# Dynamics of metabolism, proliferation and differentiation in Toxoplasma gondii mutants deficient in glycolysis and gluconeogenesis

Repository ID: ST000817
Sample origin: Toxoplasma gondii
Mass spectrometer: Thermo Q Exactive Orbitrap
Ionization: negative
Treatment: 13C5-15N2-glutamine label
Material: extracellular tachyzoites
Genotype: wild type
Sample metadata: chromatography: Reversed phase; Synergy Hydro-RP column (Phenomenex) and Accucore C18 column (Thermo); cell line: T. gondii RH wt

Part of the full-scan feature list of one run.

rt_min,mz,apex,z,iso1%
2.60,343.162,4.4e4,-,-
2.61,280.102,1.2e5,-,-
2.61,319.117,5.2e4,-,-
2.62,196.884,3.9e4,-,-
2.63,318.149,5.9e4,-,-
2.64,179.840,5.5e4,-,-
2.65,122.035,1.3e5,-,-
2.65,315.140,4.1e4,-,-
2.67,355.163,3.9e4,-,-
2.68,378.135,3.8e4,-,-
2.71,372.142,1.3e5,1,17
2.71,181.837,5.2e4,-,-
2.72,150.982,6.3e4,-,-
2.74,131.070,1.6e5,-,-
2.74,284.126,6.8e4,-,-
2.75,365.136,8.3e4,-,-
2.77,141.018,4.2e4,-,-
2.77,127.014,5.5e4,-,-
2.77,346.108,3.9e4,-,-
2.77,458.186,2.5e5,-,-
2.77,342.131,8.4e4,1,19
2.78,457.186,4.3e4,-,-
2.81,181.098,4.0e4,-,-
2.82,287.125,1.6e5,-,-
2.82,293.076,1.0e5,-,-
2.82,343.171,4.7e4,-,-
2.82,283.047,3.8e4,-,-
2.82,415.184,6.4e4,-,-
2.82,281.092,6.0e4,-,-
2.82,294.030,4.7e4,-,-
2.82,461.190,4.1e4,-,-
2.82,382.101,3.5e4,-,-
2.82,377.990,3.4e4,-,-
2.83,717.154,8.4e4,1,36
2.83,423.031,8.9e4,-,-
2.83,354.090,8.2e4,-,-
2.83,257.114,7.0e4,-,-
2.83,386.114,4.9e4,-,-
2.84,310.002,2.5e5,-,-
2.84,277.087,1.3e5,-,-
2.84,308.995,1.0e5,-,-
2.84,358.162,8.0e4,-,-
2.84,334.108,4.6e4,-,-
2.84,303.120,4.3e4,-,-
2.84,445.194,3.4e4,-,-
2.84,299.973,7.2e4,-,-
2.84,352.128,6.7e4,-,-
2.84,162.893,3.4e4,-,-
2.84,291.942,3.3e4,-,-
2.85,207.051,2.7e5,-,-
2.85,316.152,1.6e5,1,15
2.85,311.006,3.9e4,-,-
2.85,328.908,3.5e4,-,-
2.85,283.088,3.3e4,-,-
2.85,164.071,2.8e5,1,10
2.85,324.914,1.1e5,-,-
2.85,289.945,6.2e4,-,-
2.85,235.072,6.2e4,-,-
2.85,343.976,5.1e4,-,-
2.85,300.157,3.5e4,-,-
2.86,213.124,1.5e5,-,-
2.86,326.911,1.1e5,-,-
2.86,342.968,5.2e4,-,-
2.86,232.059,3.6e4,-,-
2.86,255.083,5.8e4,-,-
2.86,308.162,4.0e4,-,-
2.87,158.846,1.7e5,-,-
2.87,437.215,1.1e5,1,25
2.87,246.118,7.8e4,-,-
2.87,286.141,7.2e4,-,-
2.87,172.829,5.5e4,-,-
2.87,276.062,5.4e4,-,-
2.87,345.973,3.4e4,-,-
2.87,256.077,2.1e5,1,14
2.87,332.097,1.5e5,-,-
2.87,286.091,1.2e5,-,-
2.87,146.081,4.4e4,-,-
2.89,121.040,1.2e5,-,-
2.89,220.107,4.7e4,-,-
2.89,337.105,3.7e4,-,-
2.90,378.945,9.8e4,-,-
2.90,380.942,8.8e4,-,-
2.90,107.024,3.8e4,-,-
2.93,553.216,4.0e4,-,-
2.94,374.157,1.5e5,-,-
2.95,429.098,4.9e4,-,-
2.95,167.065,3.2e4,-,-
2.95,686.143,4.9e4,-,-
3.02,277.120,1.6e5,1,21
3.02,328.152,1.8e5,1,17
3.03,403.049,5.1e4,-,-
3.04,101.023,3.8e4,-,-
3.04,177.040,3.4e4,-,-
3.06,332.147,1.5e5,1,16
3.06,472.206,1.4e5,1,22
3.07,152.978,5.6e4,-,-
3.08,298.141,1.2e5,1,15
3.09,209.833,9.1e4,-,-
3.09,227.104,8.5e4,-,-
3.14,356.147,1.2e5,1,17
3.14,260.816,3.6e4,-,-
3.14,162.019,3.2e4,-,-
3.14,373.173,1.2e5,-,-
3.14,161.849,4.9e4,-,-
3.14,164.034,4.2e4,-,-
3.14,256.822,1.0e5,-,-
3.16,401.168,2.7e5,1,19
3.18,305.117,1.0e5,-,-
3.20,273.110,1.1e5,-,-
3.20,295.128,5.0e4,-,-
3.21,128.034,1.4e5,-,-
3.22,236.930,3.2e4,-,-
3.23,347.166,3.4e4,-,-
3.24,302.136,2.1e5,-,-
3.24,228.143,9.0e4,-,-
3.24,346.162,1.4e5,-,-
3.25,203.799,3.9e4,-,-
3.26,358.162,1.3e5,1,22
3.28,357.178,3.7e4,-,-
3.28,272.899,3.4e4,-,-
3.29,354.090,5.1e4,-,-
3.31,523.205,1.1e5,-,-
3.32,219.845,2.2e5,-,-
3.32,258.819,1.0e5,-,-
3.34,129.055,1.8e5,-,-
3.37,419.125,4.8e4,-,-
3.40,441.137,5.0e4,-,-
3.40,164.046,7.7e4,-,-
3.42,253.083,6.7e4,-,-
3.42,309.053,5.2e4,-,-
3.43,209.093,8.2e4,-,-
3.46,132.019,3.7e4,-,-
3.47,440.133,2.1e5,-,-
3.47,181.837,4.7e4,-,-
3.47,417.064,3.4e4,-,-
3.48,215.009,6.9e4,-,-
3.48,507.210,5.8e4,-,-
3.49,207.931,2.5e5,-,-
3.49,221.842,1.5e5,-,-
3.50,287.125,1.3e5,-,-
3.51,200.805,4.5e4,-,-
3.53,387.189,5.1e4,-,-
3.54,253.827,9.4e4,-,-
3.55,196.811,7.2e4,-,-
3.56,378.134,3.7e4,-,-
3.57,334.107,3.6e4,-,-
3.59,193.815,2.0e5,-,-
3.59,132.867,1.3e5,-,-
3.62,405.007,4.1e4,-,-
3.63,307.077,2.3e5,1,14
3.63,373.069,1.5e5,-,-
3.63,277.087,6.4e4,-,-
3.63,389.034,3.3e4,-,-
3.63,363.040,8.3e4,1,16
3.63,261.092,4.3e4,-,-
3.65,122.024,1.7e5,-,-
3.65,365.037,3.8e4,-,-
3.67,240.107,3.3e4,-,-
3.69,239.104,2.4e5,-,-
3.74,145.086,1.1e5,-,-
3.74,117.055,8.9e4,-,-
3.75,152.978,5.3e4,-,-
3.75,198.936,3.6e4,-,-
3.76,125.023,4.1e4,-,-
3.77,337.105,6.8e4,-,-
3.77,134.035,3.4e4,-,-
3.78,433.140,4.6e4,-,-
3.78,425.205,3.5e4,-,-
3.82,291.102,1.6e5,-,-
3.82,158.846,1.4e5,-,-
3.84,146.960,8.2e4,-,-
3.84,343.171,1.1e5,1,14
3.85,364.150,3.7e4,-,-
3.87,144.066,8.5e4,-,-
3.87,152.978,5.1e4,-,-
3.88,305.118,1.8e5,-,-
3.88,229.119,1.7e5,1,13
3.88,104.024,1.3e5,-,-
3.91,126.904,1.4e5,-,-
3.92,122.024,1.5e5,-,-
3.94,406.130,3.3e4,-,-
3.95,122.024,1.6e5,-,-
4.01,377.056,1.0e5,-,-
4.01,316.152,9.3e4,-,-
4.01,322.096,4.1e4,-,-
4.02,121.028,1.6e5,-,-
4.02,286.141,5.8e4,-,-
4.02,341.079,5.1e4,-,-
4.03,479.939,4.2e4,-,-
4.03,357.178,7.0e4,-,-
4.04,122.024,1.5e5,-,-
4.04,419.022,5.2e4,-,-
4.04,399.038,3.7e4,-,-
4.04,321.093,2.6e5,-,-
4.05,481.936,4.4e4,-,-
4.05,379.053,4.0e4,-,-
4.05,417.063,3.4e4,-,-
4.05,118.040,4.6e4,-,-
4.05,403.050,4.4e4,-,-
4.06,387.085,1.3e5,-,-
4.07,239.903,5.3e4,-,-
4.12,267.848,7.8e4,-,-
4.12,146.960,7.3e4,-,-
4.13,215.009,7.4e4,-,-
4.15,131.070,1.4e5,-,-
4.18,121.028,1.4e5,-,-
4.22,121.028,1.3e5,-,-
4.23,106.040,4.2e4,-,-
4.25,265.851,1.2e5,-,-
4.25,134.048,1.8e5,-,-
4.26,489.221,6.3e4,1,28
4.27,208.061,4.7e4,-,-
4.28,415.184,7.9e4,-,-
4.29,144.044,1.3e5,-,-
4.31,122.024,1.5e5,-,-
4.32,158.846,1.3e5,-,-
4.33,134.048,1.6e5,-,-
4.33,210.949,3.4e4,-,-
4.33,121.028,1.3e5,-,-
4.36,134.048,1.5e5,-,-
4.36,330.167,5.0e4,-,-
4.39,122.024,1.5e5,-,-
4.40,134.048,1.8e5,-,-
4.41,117.055,8.6e4,-,-
4.41,271.070,1.2e5,-,-
4.41,349.013,8.0e4,1,17
4.41,333.041,3.9e4,-,-
4.41,203.082,2.3e5,-,-
4.45,374.157,7.6e4,-,-
4.45,411.128,4.0e4,-,-
4.47,134.048,1.6e5,-,-
4.48,123.945,5.1e4,-,-
4.48,122.024,1.5e5,-,-
4.49,415.203,4.2e4,-,-
4.49,301.160,3.4e4,-,-
4.52,134.048,1.4e5,-,-
4.53,122.024,1.5e5,-,-
4.53,134.048,1.8e5,-,-
4.53,429.200,5.2e4,-,-
4.58,134.048,1.6e5,-,-
4.58,286.141,7.5e4,-,-
4.62,134.048,1.5e5,-,-
4.62,121.028,1.3e5,-,-
4.63,190.054,4.4e4,-,-
4.64,441.137,1.2e5,-,-
4.65,424.167,4.3e4,-,-
4.66,462.115,5.6e4,1,30
4.73,134.048,1.6e5,-,-
4.73,122.024,1.3e5,-,-
4.77,134.048,1.2e5,-,-
4.79,122.024,1.5e5,-,-
4.80,152.978,4.8e4,-,-
4.81,443.212,3.3e4,-,-
4.82,134.048,1.5e5,-,-
4.82,126.904,1.4e5,-,-
4.85,382.139,3.3e4,-,-
4.86,134.048,1.4e5,-,-
4.86,117.055,9.3e4,-,-
4.91,399.189,8.7e4,1,20
4.92,134.048,1.6e5,-,-
4.95,137.023,1.3e5,-,-
4.96,122.024,1.5e5,-,-
4.97,134.048,1.3e5,-,-
4.97,285.909,4.3e4,-,-
4.98,300.157,2.1e5,1,18
4.99,134.048,1.5e5,-,-
4.99,233.931,4.8e4,-,-
4.99,373.173,7.9e4,-,-
5.07,274.084,8.9e4,-,-
5.09,134.048,1.7e5,-,-
5.10,146.960,7.8e4,-,-
5.11,131.070,1.5e5,-,-
5.14,126.904,1.3e5,-,-
5.18,122.024,1.5e5,-,-
5.19,455.098,6.5e4,-,-
5.21,374.157,8.6e4,1,17
5.26,134.048,1.2e5,-,-
5.31,126.904,1.4e5,-,-
5.33,137.023,1.3e5,-,-
5.33,275.880,3.7e4,-,-
5.34,344.183,5.6e4,-,-
5.35,146.960,8.7e4,-,-
5.38,134.048,1.3e5,-,-
5.39,382.139,5.7e4,1,25
5.40,122.024,1.4e5,-,-
5.43,406.162,5.0e4,-,-
5.44,387.189,1.1e5,-,-
5.48,374.139,8.9e4,-,-
5.52,416.168,6.5e4,1,19
5.52,415.166,5.4e4,-,-
5.53,301.141,3.6e5,-,-
5.55,302.144,6.1e4,-,-
5.56,784.151,1.1e5,-,-
5.56,146.960,8.1e4,-,-
5.58,288.129,7.0e4,-,-
5.58,396.155,5.7e4,-,-
5.60,131.070,1.4e5,-,-
5.60,361.182,1.1e5,-,-
5.62,128.034,1.3e5,-,-
5.62,785.154,4.0e4,-,-
5.63,774.281,7.4e4,1,34
5.63,402.171,4.7e4,-,-
5.64,134.048,1.8e5,-,-
5.64,121.028,1.4e5,-,-
5.64,126.904,1.4e5,-,-
5.65,326.172,3.3e5,-,-
5.66,122.024,1.5e5,-,-
5.66,327.176,5.8e4,-,-
5.68,316.152,3.4e5,1,15
5.72,374.157,5.4e4,-,-
5.74,358.162,5.8e4,-,-
5.75,122.024,1.2e5,-,-
5.75,388.173,1.1e5,1,19
5.77,172.040,1.2e5,-,-
5.77,273.146,7.3e4,-,-
5.81,403.138,4.7e4,-,-
5.85,121.028,1.5e5,-,-
5.85,129.018,1.1e5,-,-
5.85,132.867,1.1e5,-,-
5.85,402.134,2.4e5,-,-
5.87,122.024,1.4e5,-,-
5.89,126.904,1.4e5,-,-
5.90,236.930,3.5e4,-,-
5.91,116.927,1.0e5,-,-
5.93,343.199,1.5e5,-,-
5.96,159.065,1.3e5,-,-
5.98,295.107,3.4e4,-,-
5.99,229.119,5.2e4,-,-
6.03,302.144,3.9e4,-,-
6.05,404.150,4.0e4,-,-
6.06,128.034,9.2e4,-,-
6.06,388.155,5.7e4,-,-
6.07,358.145,5.6e4,-,-
6.08,122.024,1.4e5,-,-
6.09,116.927,1.0e5,-,-
6.09,330.167,1.7e5,-,-
6.10,134.048,1.5e5,-,-
6.13,138.012,4.8e4,-,-
6.15,255.135,6.3e4,-,-
6.16,357.187,4.3e4,-,-
6.20,145.086,1.0e5,-,-
6.21,129.055,2.1e5,-,-
6.23,117.055,8.1e4,-,-
6.26,134.048,9.9e4,-,-
6.28,165.018,7.1e4,-,-
6.34,416.150,8.3e4,-,-
6.38,421.137,5.5e4,1,21
6.39,319.134,3.3e5,1,15
6.40,134.048,1.4e5,-,-
6.45,146.960,8.0e4,-,-
6.45,131.070,1.4e5,-,-
6.46,122.024,1.5e5,-,-
6.46,380.147,1.3e5,-,-
6.47,126.904,1.4e5,-,-
6.47,158.081,2.2e5,1,9
6.50,116.927,1.1e5,-,-
6.53,146.960,7.6e4,-,-
6.56,116.024,5.0e4,-,-
6.57,131.070,1.4e5,-,-
6.58,358.162,7.1e4,1,19
6.59,244.138,6.1e4,-,-
6.59,137.023,1.2e5,1,10
6.60,374.194,4.1e4,1,22
6.61,122.024,1.4e5,-,-
6.64,300.157,4.7e4,-,-
6.68,145.050,8.1e4,-,-
6.69,122.024,1.4e5,-,-
6.71,261.125,2.2e5,1,17
6.72,257.151,4.2e4,-,-
6.74,132.867,1.3e5,-,-
6.74,116.927,1.1e5,-,-
6.74,146.960,7.7e4,-,-
6.76,413.205,8.4e4,-,-
6.78,131.070,1.5e5,-,-
6.78,145.050,9.7e4,-,-
6.80,394.162,6.5e4,1,23
6.81,126.904,1.6e5,-,-
6.84,122.024,1.4e5,-,-
6.84,145.086,1.1e5,-,-
6.85,350.136,8.9e4,1,18
6.85,146.960,8.0e4,-,-
6.86,443.215,6.0e4,1,22
6.86,117.055,8.8e4,-,-
6.90,392.147,4.5e4,1,28
6.91,152.978,4.8e4,-,-
6.91,131.070,1.3e5,-,-
6.92,344.183,8.9e4,-,-
6.94,137.023,1.2e5,-,-
6.97,131.070,1.5e5,-,-
6.99,132.867,1.2e5,-,-
6.99,372.178,5.7e4,-,-
7.00,128.034,1.1e5,-,-
7.01,122.024,1.4e5,-,-
7.01,132.867,1.1e5,-,-
7.03,122.024,1.4e5,-,-
7.04,246.926,3.6e4,-,-
7.05,132.867,1.2e5,-,-
7.06,229.874,4.4e4,-,-
7.12,293.115,1.8e5,1,20
7.12,145.050,1.0e5,-,-
